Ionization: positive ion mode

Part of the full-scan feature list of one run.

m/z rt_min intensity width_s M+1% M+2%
660.292 5.07 2.1e1 3 - -
908.232 5.07 1.8e1 4 73 -
689.197 5.09 7.3e1 3 - -
348.081 5.09 7.3e1 3 - -
531.109 5.09 5.5e1 4 - -
599.140 5.09 3.4e1 4 - -
207.064 5.10 6.9e1 3 - -
332.076 5.10 1.8e1 6 - -
478.117 5.11 7.1e1 3 - -
163.060 5.11 6.3e1 3 - -
456.236 5.11 3.8e1 3 - -
177.055 5.11 3.1e1 10 - -
103.037 5.11 2.8e1 3 - -
756.206 5.11 2.7e1 4 - -
756.691 5.11 1.9e1 3 - -
425.196 5.12 4.4e1 3 - -
145.048 5.12 3.7e1 3 - -
785.225 5.12 2.0e1 4 - -
127.039 5.12 5.5e1 3 - -
763.182 5.12 5.1e1 4 - -
744.194 5.13 4.8e1 2 - -
515.146 5.14 2.5e1 6 - -
133.098 5.14 1.9e1 3 - -
191.144 5.15 2.8e1 3 - -
879.225 5.16 2.9e1 4 72 -
113.961 5.17 5.2e1 5 - -
186.956 5.17 3.1e1 13 - -
588.317 5.18 7.5e1 3 - -
771.716 5.18 2.0e1 4 - -
609.171 5.18 4.2e1 3 - -
547.195 5.20 6.3e1 2 - -
175.074 5.20 3.7e1 3 - -
699.282 5.21 7.8e1 3 - -
451.138 5.21 7.7e1 3 - -
507.199 5.21 6.4e1 3 - -
578.125 5.21 6.0e1 3 - -
565.124 5.21 5.4e1 2 - -
433.116 5.21 5.1e1 3 - -
357.132 5.21 4.1e1 5 - -
542.234 5.21 3.8e1 3 - -
163.070 5.21 3.1e1 4 - -
463.119 5.23 5.8e1 3 - -
509.131 5.23 4.2e1 3 - -
796.305 5.23 2.1e1 4 - -
207.064 5.23 2.0e1 4 - -
659.276 5.24 6.5e1 4 - -
332.086 5.24 2.8e1 7 - -
209.153 5.24 2.7e1 3 - -
778.258 5.24 2.1e1 4 - -
873.203 5.25 4.9e1 3 - -
332.076 5.25 2.8e1 5 - -
860.228 5.25 1.7e1 3 - -
113.964 5.26 4.8e1 37 - -
177.051 5.26 1.8e1 3 - -
711.171 5.27 6.4e1 3 - -
642.134 5.28 2.7e1 3 - -
713.226 5.29 3.7e1 3 - -
771.233 5.30 7.1e1 4 - -
588.076 5.30 5.9e1 6 - -
589.088 5.31 2.4e1 3 - -
253.141 5.31 1.7e1 3 - -
527.147 5.32 7.3e1 2 - -
776.213 5.32 1.7e1 4 - -
214.179 5.33 7.7e1 3 - -
717.196 5.33 4.5e1 3 - -
743.299 5.33 3.6e1 2 - -
721.318 5.33 3.2e1 3 - -
141.958 5.33 3.2e1 15 - -
111.983 5.33 2.0e1 12 - -
759.203 5.34 6.3e1 4 - -
691.219 5.34 2.4e1 3 - -
713.197 5.34 4.3e1 3 - -
948.452 5.34 3.2e1 3 - -
207.064 5.34 2.2e1 5 - -
191.143 5.35 7.2e1 4 - -
177.054 5.35 3.0e1 3 - -
137.097 5.35 2.9e1 3 - -
667.140 5.36 6.1e1 3 - -
835.267 5.39 5.5e1 4 - -
186.958 5.39 3.8e1 14 - -
783.377 5.39 1.7e1 4 - -
128.951 5.40 4.6e1 40 - -
486.251 5.41 3.3e1 3 - -
141.961 5.42 2.7e1 5 - -
331.084 5.44 3.1e1 4 - -
261.072 5.45 3.4e1 3 - -
711.176 5.49 6.3e1 4 - -
509.141 5.49 3.6e1 4 - -
207.060 5.49 3.6e1 4 - -
772.226 5.51 2.3e1 4 - -
111.980 5.51 2.1e1 3 - -
491.194 5.51 5.0e1 3 - -
685.153 5.52 2.8e1 4 - -
969.386 5.52 2.5e1 4 - -
486.257 5.52 1.8e1 4 - -
766.173 5.53 7.5e1 3 - -
768.267 5.53 6.1e1 4 55 -
396.068 5.53 3.5e1 3 - -
1498.404 5.53 3.0e1 3 - -
717.197 5.53 3.0e1 3 - -
